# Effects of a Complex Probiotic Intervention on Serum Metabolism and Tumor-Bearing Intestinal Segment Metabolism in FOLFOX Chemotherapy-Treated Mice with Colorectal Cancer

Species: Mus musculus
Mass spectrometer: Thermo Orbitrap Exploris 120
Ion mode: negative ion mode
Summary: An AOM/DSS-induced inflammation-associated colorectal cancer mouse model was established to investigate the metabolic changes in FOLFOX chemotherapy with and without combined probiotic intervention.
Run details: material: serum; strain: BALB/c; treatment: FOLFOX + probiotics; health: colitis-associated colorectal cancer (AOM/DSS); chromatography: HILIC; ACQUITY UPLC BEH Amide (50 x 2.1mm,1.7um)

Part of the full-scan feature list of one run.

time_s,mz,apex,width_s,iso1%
169,298.993,4.5e4,4,-
169,151.006,3.9e4,5,-
169,359.013,3.5e4,11,-
169,268.067,3.4e4,3,-
169,390.293,3.3e4,37,-
169,153.016,3.1e4,3,-
169,314.979,3.0e4,4,-
169,72.993,3.0e4,3,-
169,349.124,2.7e4,3,-
169,161.009,2.5e4,6,-
170,547.167,1.8e6,6,19
170,546.171,4.4e5,6,-
170,283.029,2.0e5,6,-
170,302.072,1.9e5,5,-
170,174.992,1.0e5,15,-
170,229.007,9.9e4,4,-
170,267.082,9.7e4,4,-
170,452.081,8.6e4,4,-
170,374.991,7.4e4,5,-
170,463.092,7.1e4,5,-
170,275.053,6.0e4,5,-
170,302.019,5.6e4,4,-
170,222.062,3.9e4,5,-
170,247.013,3.5e4,12,-
171,201.025,1.3e6,34,13
171,211.000,9.2e5,3,-
171,328.106,7.1e5,3,13
171,234.975,2.4e5,36,-
171,134.865,9.9e4,6,-
171,260.077,5.7e4,4,-
171,157.025,5.0e4,5,-
171,84.951,4.7e4,10,-
171,136.862,4.4e4,13,-
171,223.027,3.5e4,39,-
171,117.928,3.1e4,5,-
171,103.042,2.4e4,4,-
172,148.043,1.1e6,4,-
172,208.984,5.2e5,2,-
172,79.957,4.1e5,3,-
172,105.037,3.1e5,15,-
172,427.125,1.8e5,8,-
172,281.066,1.6e5,2,-
172,115.040,1.1e5,11,-
172,367.128,1.1e5,4,-
172,271.227,4.6e4,7,-
172,114.019,4.2e4,7,-
172,215.103,3.2e5,3,-
172,241.216,1.8e5,66,-
172,137.035,1.5e5,2,-
172,789.028,1.4e5,4,-
172,379.067,1.3e5,7,-
172,134.894,1.2e5,6,-
172,648.041,1.1e5,2,-
172,333.082,8.6e4,8,-
172,225.087,7.8e4,6,-
172,307.045,7.0e4,7,-
172,395.098,6.7e4,6,-
172,523.027,6.2e4,4,-
172,207.044,5.5e4,4,-
172,142.014,4.0e4,7,-
173,999.106,1.3e6,3,-
173,1001.103,5.5e5,3,-
173,415.144,4.9e5,3,15
173,771.059,3.5e5,4,22
173,896.072,2.8e5,3,28
173,387.106,2.7e5,6,-
173,374.035,2.6e5,3,-
173,423.130,2.5e5,3,-
173,1037.058,1.8e5,3,-
173,266.018,1.6e5,6,-
173,155.001,1.5e5,52,-
173,253.107,1.2e5,3,-
173,283.255,1.0e5,8,-
173,381.084,9.5e4,6,-
173,81.953,6.3e4,4,-
173,664.013,5.5e4,3,-
173,110.024,4.3e4,16,-
174,79.957,1.4e6,5,-
174,278.980,8.3e5,5,13
174,125.006,7.8e5,5,-
174,125.004,3.6e5,5,-
174,912.044,2.0e5,3,-
174,199.072,1.8e5,5,-
174,193.035,1.3e5,10,-
174,1162.072,1.0e5,3,-
174,474.108,8.9e4,3,-
174,539.001,7.4e4,5,-
174,185.056,5.4e4,12,-
174,90.009,5.0e4,19,-
174,188.056,4.1e4,10,-
174,87.008,6.4e5,9,-
174,403.101,6.4e5,6,13
174,537.005,3.3e5,4,-
174,286.059,3.1e5,5,-
174,787.031,3.0e5,3,-
174,646.045,2.9e5,4,-
174,662.016,2.5e5,4,-
174,1021.084,2.5e5,3,-
174,338.011,1.3e5,6,-
174,430.952,9.5e4,4,-
174,236.970,8.8e4,32,-
174,357.110,7.9e4,3,-
174,426.128,6.8e4,9,-
174,1156.087,6.3e4,3,-
174,397.006,6.3e4,4,-
174,100.040,5.4e4,8,-
174,424.030,4.6e4,4,-
174,163.024,4.0e4,11,-
174,251.095,3.5e4,11,-
175,181.028,1.0e6,3,-
175,286.977,8.2e5,3,-
175,492.118,6.4e5,5,16
175,281.995,5.3e5,6,-
175,82.029,5.2e5,9,-
175,555.153,3.8e5,7,26
175,125.024,3.3e5,10,-
175,346.989,2.6e5,6,-
175,558.985,2.5e5,3,-
175,102.027,2.1e5,10,-
175,364.091,2.0e5,6,-
175,83.013,2.0e5,10,-
175,554.156,1.9e5,7,-
175,211.039,1.8e5,3,-
175,205.052,1.7e5,3,-
175,181.000,1.6e5,8,-
175,683.998,1.6e5,4,-
175,331.082,1.5e5,8,-
175,127.023,1.5e5,10,-
175,491.122,1.5e5,5,-
175,809.011,1.5e5,2,-
175,243.098,1.4e5,11,-
175,88.040,1.3e5,20,-
175,99.008,1.2e5,10,-
175,398.001,1.2e5,2,-
175,82.954,1.2e5,11,-
175,270.090,1.2e5,3,-
175,288.974,1.2e5,6,-
175,331.011,1.2e5,6,-
175,305.248,1.1e5,38,-
175,793.039,1.1e5,4,-
175,97.029,1.1e5,8,-
175,115.003,1.0e5,11,-
175,225.061,9.6e4,3,-
175,167.020,9.1e4,10,-
175,309.064,8.5e4,3,-
175,473.238,8.3e4,10,-
175,94.980,7.4e4,13,-
175,642.090,7.4e4,53,-
175,285.100,7.1e4,4,-
175,88.004,6.9e4,6,-
175,460.141,6.2e4,6,-
175,227.128,6.1e4,4,-
175,195.050,5.9e4,4,-
175,126.905,5.9e4,10,-
175,512.141,5.8e4,7,-
175,158.939,5.5e4,4,-
175,486.997,5.4e4,7,-
175,103.028,4.9e4,5,-
175,351.097,4.8e4,4,-
175,133.014,4.3e4,13,-
175,311.167,4.2e4,6,-
175,321.079,4.1e4,3,-
175,349.124,3.9e4,3,-
175,201.018,3.7e4,3,-
175,341.915,3.5e4,5,-
176,131.034,1.2e6,10,7
176,149.045,1.0e6,10,7
176,85.029,7.4e5,6,-
176,324.092,6.5e5,10,-
176,546.171,6.2e5,4,-
176,326.108,6.0e5,3,-
176,332.078,5.2e5,8,-
176,139.026,4.6e5,4,-
176,128.035,4.3e5,2,-
176,95.013,4.2e5,9,-
176,206.010,3.7e5,7,-
176,116.928,3.6e5,3,-
176,221.066,3.5e5,10,13
176,191.019,3.1e5,11,-
176,73.029,3.1e5,10,-
176,119.976,3.1e5,6,-
176,359.118,2.7e5,3,-
176,218.006,2.5e5,24,21
176,116.035,2.1e5,3,-
176,417.999,2.0e5,5,-
176,272.999,2.0e5,3,-
176,203.022,1.9e5,32,-
176,221.984,1.7e5,3,-
176,433.973,1.7e5,3,-
176,105.019,1.7e5,4,-
176,103.003,1.6e5,5,-
176,363.998,1.6e5,3,-
176,102.056,1.5e5,11,-
176,172.061,1.3e5,5,-
176,132.867,1.3e5,13,-
176,147.029,1.3e5,9,-
176,242.034,1.1e5,3,-
176,74.024,8.9e4,3,-
176,122.975,8.4e4,11,-
176,155.046,8.0e4,12,-
